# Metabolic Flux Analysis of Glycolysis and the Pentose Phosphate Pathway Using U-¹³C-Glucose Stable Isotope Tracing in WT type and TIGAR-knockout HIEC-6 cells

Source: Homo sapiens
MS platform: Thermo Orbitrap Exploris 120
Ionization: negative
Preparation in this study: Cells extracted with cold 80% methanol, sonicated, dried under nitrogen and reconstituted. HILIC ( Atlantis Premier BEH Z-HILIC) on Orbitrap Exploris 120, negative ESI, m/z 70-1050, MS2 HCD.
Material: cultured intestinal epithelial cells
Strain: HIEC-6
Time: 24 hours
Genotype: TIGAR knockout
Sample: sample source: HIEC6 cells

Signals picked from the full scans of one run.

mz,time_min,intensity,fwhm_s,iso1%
880.462,4.31,2.1e5,3,-
342.112,4.32,5.5e5,4,18
833.957,4.32,2.2e5,11,-
224.023,4.33,1.1e6,2,-
201.026,4.33,9.8e5,17,-
844.964,4.33,3.1e5,8,51
803.962,4.33,2.1e5,5,-
574.054,4.34,4.5e5,4,-
410.048,4.34,4.4e5,4,-
656.057,4.34,3.9e5,4,-
762.961,4.34,3.0e5,6,-
179.056,4.34,2.5e5,5,-
92.034,4.34,3.9e5,12,-
328.045,4.35,2.6e5,5,-
203.028,4.35,2.2e5,4,-
119.017,4.35,8.0e5,3,-
492.051,4.35,6.0e5,4,-
305.079,4.36,7.7e5,3,10
335.148,4.36,2.4e5,7,24
218.958,4.36,2.3e5,14,-
74.025,4.36,9.6e5,5,-
116.972,4.36,4.1e5,3,-
100.040,4.36,3.6e5,3,-
89.024,4.36,3.0e5,9,-
195.061,4.36,2.0e5,2,-
119.017,4.37,9.5e5,2,5
221.031,4.37,5.7e5,4,-
139.043,4.37,2.4e5,2,-
351.067,4.37,2.3e5,3,-
249.016,4.37,2.4e5,3,-
236.088,4.37,1.9e5,2,-
290.088,4.38,3.5e5,3,20
216.099,4.38,3.2e5,3,-
208.119,4.38,2.8e5,4,-
696.989,4.38,2.2e5,10,-
158.939,4.38,1.4e6,4,-
236.971,4.40,1.3e6,9,-
114.949,4.40,2.9e5,4,-
190.986,4.40,2.4e5,12,-
223.028,4.40,6.2e5,15,-
236.971,4.42,1.2e6,3,-
156.028,4.43,2.8e5,1,-
672.008,4.45,3.3e5,2,-
648.046,4.45,2.7e5,2,18
172.958,4.45,1.6e6,1,-
154.062,4.45,5.8e5,1,-
100.934,4.45,4.7e5,1,-
314.930,4.45,4.4e5,3,-
484.040,4.45,3.1e5,2,19
236.953,4.46,9.5e5,3,-
115.921,4.46,6.9e5,1,-
402.037,4.46,5.3e5,2,11
89.024,4.46,5.0e5,3,-
221.031,4.46,3.1e5,2,-
566.043,4.46,2.9e5,2,-
179.056,4.46,2.6e5,3,-
256.961,4.46,2.4e5,2,-
171.039,4.46,1.5e6,2,5
196.994,4.46,1.0e6,2,6
164.039,4.46,9.6e5,3,14
114.934,4.46,7.8e5,4,-
320.034,4.46,6.7e5,2,8
178.984,4.46,6.0e5,2,-
192.911,4.46,6.0e5,2,-
215.065,4.46,5.1e5,2,-
250.985,4.46,4.2e5,2,-
189.966,4.46,4.1e5,3,-
238.031,4.46,3.5e5,2,-
417.048,4.46,3.2e5,2,-
273.883,4.46,2.8e5,2,-
335.045,4.46,2.7e5,2,-
499.051,4.46,2.7e5,2,-
218.942,4.46,2.6e5,3,-
581.054,4.46,2.4e5,2,17
298.130,4.46,2.2e5,10,-
663.057,4.46,2.1e5,2,-
191.961,4.46,1.9e5,1,-
172.958,4.47,1.8e6,1,-
117.929,4.47,1.7e6,4,7
195.906,4.47,1.7e6,3,9
272.883,4.47,1.4e6,2,-
160.936,4.47,6.8e5,1,-
109.041,4.47,6.1e5,1,-
139.043,4.47,6.0e5,3,-
176.895,4.47,5.3e5,3,-
232.925,4.47,5.0e5,2,-
92.034,4.47,4.7e5,4,-
156.944,4.47,3.3e5,2,-
265.995,4.47,3.3e5,2,-
290.088,4.47,3.0e5,2,-
203.029,4.47,2.8e5,2,-
72.009,4.47,2.7e5,3,-
196.903,4.47,2.4e5,3,-
173.957,4.47,2.3e5,2,-
249.987,4.47,2.0e5,2,-
135.030,4.47,5.2e5,3,-
83.025,4.47,2.9e5,9,-
208.974,4.47,2.8e5,2,-
204.976,4.47,2.8e5,2,-
101.072,4.47,2.5e5,1,-
190.963,4.47,2.3e5,2,-
195.051,4.47,1.8e6,2,7
167.044,4.47,1.7e6,1,-
237.091,4.47,6.9e5,5,-
428.064,4.47,2.3e5,2,-
245.043,4.48,1.7e6,2,5
88.040,4.48,1.2e6,3,-
251.063,4.48,1.1e6,2,-
499.218,4.48,4.4e5,2,-
332.090,4.48,3.7e5,1,-
487.178,4.48,3.5e5,1,24
277.011,4.48,2.3e5,2,-
134.047,4.48,2.2e5,11,-
137.036,4.48,2.2e5,4,-
178.072,4.48,2.0e5,3,-
413.053,4.48,2.0e5,1,-
100.934,4.48,1.5e6,2,-
203.021,4.48,5.5e5,3,-
258.987,4.48,4.1e5,2,-
248.053,4.48,3.7e5,2,-
259.985,4.48,2.1e5,2,-
253.086,4.49,6.9e5,3,-
335.095,4.49,2.8e5,4,-
199.986,4.49,2.5e5,4,-
276.014,4.49,2.2e5,2,-
731.218,4.50,1.0e6,3,25
899.269,4.50,4.9e5,3,-
98.025,4.50,3.0e5,1,-
73.030,4.50,2.3e5,10,-
671.197,4.50,2.2e5,3,-
985.317,4.50,8.3e5,2,39
348.048,4.50,8.0e5,3,-
347.051,4.50,7.4e5,2,14
99.056,4.50,4.4e5,3,-
155.066,4.50,3.7e5,4,-
200.997,4.50,2.8e5,2,-
97.041,4.50,2.1e5,3,-
150.079,4.50,2.1e5,2,-
101.072,4.51,2.1e6,3,4
146.059,4.51,1.7e6,2,7
99.950,4.51,1.3e6,2,-
84.045,4.51,1.3e6,3,8
125.036,4.51,1.2e6,3,-
494.117,4.51,1.0e6,3,21
101.934,4.51,6.4e5,2,-
493.120,4.51,5.6e5,2,-
99.926,4.51,5.2e5,10,-
295.102,4.51,4.0e5,4,-
132.923,4.51,4.0e5,2,-
116.921,4.51,3.5e5,2,-
662.169,4.51,3.3e5,2,44
98.939,4.51,2.9e5,2,-
149.075,4.51,2.7e5,3,-
564.170,4.51,2.5e5,3,-
183.987,4.51,2.4e5,2,-
86.025,4.51,2.0e5,2,-
113.926,4.51,2.0e5,2,-
203.087,4.51,2.1e6,3,-
817.266,4.51,1.5e6,2,37
244.974,4.51,1.1e6,4,13
314.110,4.51,1.1e6,4,-
395.116,4.51,9.5e5,4,17
262.001,4.51,5.0e5,4,-
82.030,4.51,4.9e5,3,-
164.976,4.51,4.5e5,2,-
330.024,4.51,4.2e5,3,-
92.034,4.51,3.5e5,11,-
661.171,4.51,3.5e5,2,-
329.087,4.51,3.2e5,4,30
261.003,4.51,3.1e5,4,-
253.988,4.51,3.0e5,2,-
998.272,4.51,3.0e5,2,47
202.074,4.51,2.9e5,2,-
829.222,4.51,2.9e5,2,-
539.123,4.51,2.3e5,2,-
516.100,4.51,2.1e5,3,-
830.221,4.52,2.9e5,2,65
503.146,4.52,2.9e5,3,-
563.167,4.52,1.2e6,3,-
317.126,4.52,2.2e5,4,-
707.173,4.52,2.0e5,3,-
243.976,4.52,1.2e6,4,8
645.170,4.52,5.5e5,2,17
130.087,4.52,3.7e5,25,-
981.272,4.52,2.3e5,1,-
477.119,4.53,4.8e5,3,19
813.221,4.53,3.9e5,4,-
667.152,4.53,2.5e5,3,-
194.906,4.53,2.1e6,1,-
322.113,4.53,1.2e6,5,-
727.173,4.53,2.6e5,2,-
417.098,4.53,2.3e5,5,-
581.104,4.53,2.2e5,3,-
559.122,4.54,4.0e5,2,-
331.050,4.54,3.5e5,3,-
309.068,4.54,3.0e5,4,-
499.101,4.54,2.8e5,3,28
205.018,4.54,2.5e5,6,-
641.125,4.54,2.4e5,2,-
167.044,4.54,1.3e6,2,7
159.939,4.54,6.5e5,8,-
249.047,4.54,3.7e5,4,-
391.071,4.54,3.3e5,3,-
160.936,4.55,1.4e6,4,-
114.949,4.55,4.4e5,14,-
142.925,4.55,4.1e5,4,-
238.913,4.55,3.5e5,3,-
577.059,4.55,2.0e5,3,-
473.074,4.55,2.0e5,3,-
117.929,4.56,1.3e6,2,9
413.053,4.56,4.6e5,3,14
495.056,4.56,2.5e5,3,-
555.077,4.56,2.0e5,3,20
172.958,4.56,2.9e5,4,-
195.906,4.57,1.1e6,3,10
305.023,4.57,8.0e5,5,-
114.934,4.57,6.1e5,2,-
154.947,4.57,5.5e5,3,-
272.883,4.57,5.2e5,2,-
176.895,4.57,4.2e5,3,-
469.029,4.57,2.4e5,3,-
551.033,4.57,2.1e5,3,-
223.020,4.57,6.2e5,6,-
118.927,4.57,3.7e5,4,-
192.911,4.57,3.5e5,3,-
236.953,4.57,3.5e5,3,-
481.983,4.57,3.3e5,3,-
399.980,4.57,2.3e5,4,-
387.026,4.57,5.5e5,4,13
480.985,4.57,2.1e5,3,-
134.895,4.58,5.0e5,3,-
317.977,4.58,2.7e5,5,16
167.044,4.59,7.1e5,2,-
171.006,4.59,5.2e5,1,-
286.102,4.60,1.4e6,3,13
481.008,4.60,2.2e5,3,-
399.005,4.60,1.9e5,3,-
402.165,4.60,9.0e5,2,16
152.996,4.60,7.5e5,2,-
234.999,4.60,2.3e5,4,-
271.001,4.61,7.1e5,17,-
259.091,4.61,3.5e5,2,-
356.040,4.61,2.7e5,2,-
405.175,4.61,2.6e5,2,-
165.040,4.61,2.5e5,4,-
156.006,4.61,2.4e5,4,-
216.099,4.61,2.3e5,2,-
295.102,4.61,1.9e5,3,21
195.051,4.61,1.2e6,4,9
171.006,4.61,8.4e5,2,-
375.154,4.61,3.9e5,2,14
401.130,4.61,3.2e5,3,-
658.233,4.61,2.7e5,2,20
253.144,4.61,2.6e5,4,18
308.098,4.61,2.2e5,2,-
201.071,4.61,2.0e6,7,5
299.097,4.61,1.3e6,2,11
398.120,4.61,9.0e5,3,17
573.220,4.61,8.0e5,2,21
168.043,4.61,6.8e5,2,-
78.959,4.61,6.4e5,3,-
191.984,4.61,5.2e5,4,-
388.149,4.61,5.1e5,2,13
737.226,4.61,3.5e5,3,34
174.016,4.61,3.1e5,3,-
740.236,4.61,2.4e5,3,27
257.043,4.61,2.2e5,3,-
197.022,4.61,2.0e5,3,-
912.325,4.61,2.0e5,2,42
235.979,4.61,1.9e5,6,-
293.176,4.61,1.9e5,5,-
378.152,4.62,1.7e6,3,17
113.036,4.62,1.4e6,2,7
114.020,4.62,6.0e5,2,-
285.082,4.62,5.7e5,2,10
384.172,4.62,4.4e5,3,18
175.072,4.62,4.3e5,2,-
655.223,4.62,3.8e5,2,23
830.322,4.62,2.5e5,2,33
95.025,4.62,2.2e5,3,-
915.335,4.62,2.2e5,2,31
288.120,4.62,2.1e5,2,-
170.057,4.62,2.1e5,5,-
833.332,4.62,1.9e5,2,33
118.051,4.62,1.5e6,2,-
209.155,4.62,5.6e5,5,-
576.230,4.62,4.6e5,2,-
480.123,4.62,3.2e5,3,-
213.049,4.62,2.1e5,2,-
246.987,4.63,2.0e5,2,-
361.138,4.63,2.0e6,2,12
118.051,4.63,1.5e6,2,-
186.038,4.63,8.2e5,1,-
364.148,4.63,5.6e5,2,11
261.081,4.63,2.2e5,3,-
102.056,4.63,1.9e5,2,-
107.045,4.64,5.5e5,1,-
144.028,4.64,2.6e5,4,-
281.087,4.64,1.0e6,4,-
234.070,4.65,1.9e6,3,7
232.057,4.65,2.9e5,2,-
268.042,4.65,2.1e5,5,-
72.009,4.66,9.4e5,2,-
107.045,4.66,7.6e5,2,-
264.998,4.66,3.4e5,2,-
371.038,4.66,2.1e5,2,-
189.013,4.66,1.0e6,2,-
265.995,4.66,5.0e5,3,10
220.974,4.66,4.2e5,4,-
201.049,4.66,2.6e5,3,-
477.069,4.66,1.9e5,2,-
158.939,4.66,1.3e6,3,-
458.192,4.66,6.1e5,3,-
100.934,4.66,4.2e5,3,-
219.976,4.66,3.7e5,4,14
144.944,4.66,3.3e5,4,-
161.994,4.66,3.2e5,2,-
217.064,4.66,2.1e5,2,-
446.152,4.67,2.9e5,3,23
350.045,4.67,2.2e5,4,-
189.013,4.68,1.2e6,3,6
115.921,4.68,2.9e5,4,-
161.994,4.68,4.4e5,2,-
287.136,4.68,2.4e5,3,12
186.038,4.69,1.3e6,5,-
154.947,4.69,2.3e5,3,-
432.048,4.69,1.9e5,5,-
114.934,4.70,4.7e5,3,-
469.029,4.70,1.9e5,4,-
176.895,4.70,5.7e5,2,-
272.883,4.70,5.4e5,3,-
236.953,4.70,5.2e5,4,-
304.979,4.70,2.2e5,4,-
196.903,4.70,2.2e5,3,-
195.906,4.71,1.4e6,4,-
191.984,4.71,5.7e5,2,-
117.929,4.71,1.1e6,2,8
192.911,4.71,5.1e5,3,-
145.062,4.71,5.6e5,1,-
105.039,4.71,2.3e5,1,-
242.960,4.72,3.2e5,2,-
387.026,4.72,3.2e5,4,-
481.983,4.72,2.9e5,3,-
215.033,4.72,8.6e5,2,7
172.109,4.72,5.7e5,1,-
279.981,4.72,2.8e5,2,-
308.099,4.72,2.7e5,3,-
161.046,4.73,8.4e5,2,-
87.009,4.73,2.9e5,3,-
343.123,4.73,1.5e6,2,12
127.051,4.73,1.2e6,1,-
239.077,4.73,7.3e5,2,-
462.108,4.73,2.5e5,2,-
402.087,4.73,2.2e5,2,-
218.958,4.73,2.1e5,15,-
377.061,4.73,2.0e5,2,-
180.078,4.74,1.5e6,1,-
301.077,4.74,1.4e6,2,-
572.271,4.74,2.7e5,1,-
286.124,4.74,2.0e5,3,-
490.129,4.74,1.1e6,2,-
238.081,4.74,6.1e5,5,-
114.949,4.74,4.7e5,11,-
493.118,4.74,3.8e5,4,-
274.058,4.74,3.6e5,2,-
619.193,4.74,3.4e5,5,-
699.243,4.75,2.9e5,4,-
299.105,4.75,2.7e5,5,-
99.926,4.75,3.6e5,1,-
235.979,4.75,2.1e5,5,-
461.158,4.75,2.0e5,4,-
219.107,4.75,4.5e5,2,-
168.989,4.75,3.8e5,29,-
136.892,4.76,1.1e6,5,-
490.122,4.76,7.2e5,2,-
130.087,4.76,4.1e5,10,-
298.014,4.76,3.9e5,3,-
215.883,4.76,3.0e5,3,-
710.249,4.76,2.9e5,2,-
100.933,4.76,2.3e5,3,-
258.110,4.76,9.3e5,2,-
155.083,4.76,5.5e5,3,-
433.205,4.76,5.4e5,2,-
779.292,4.76,5.2e5,2,-
654.176,4.76,5.1e5,2,-
100.934,4.76,4.7e5,4,-
260.116,4.76,3.4e5,2,-
252.008,4.76,3.3e5,2,-
92.034,4.76,3.3e5,7,-
283.264,4.76,2.9e5,7,-
385.168,4.76,2.9e5,2,-
215.886,4.76,2.4e5,3,-
132.900,4.76,2.1e5,3,-
657.198,4.77,1.9e6,2,17
623.260,4.77,1.6e6,2,18
280.003,4.77,1.5e6,3,-
856.328,4.77,1.2e6,3,52
383.168,4.77,1.2e6,2,-
460.155,4.77,1.1e6,4,-
484.097,4.77,8.9e5,2,-
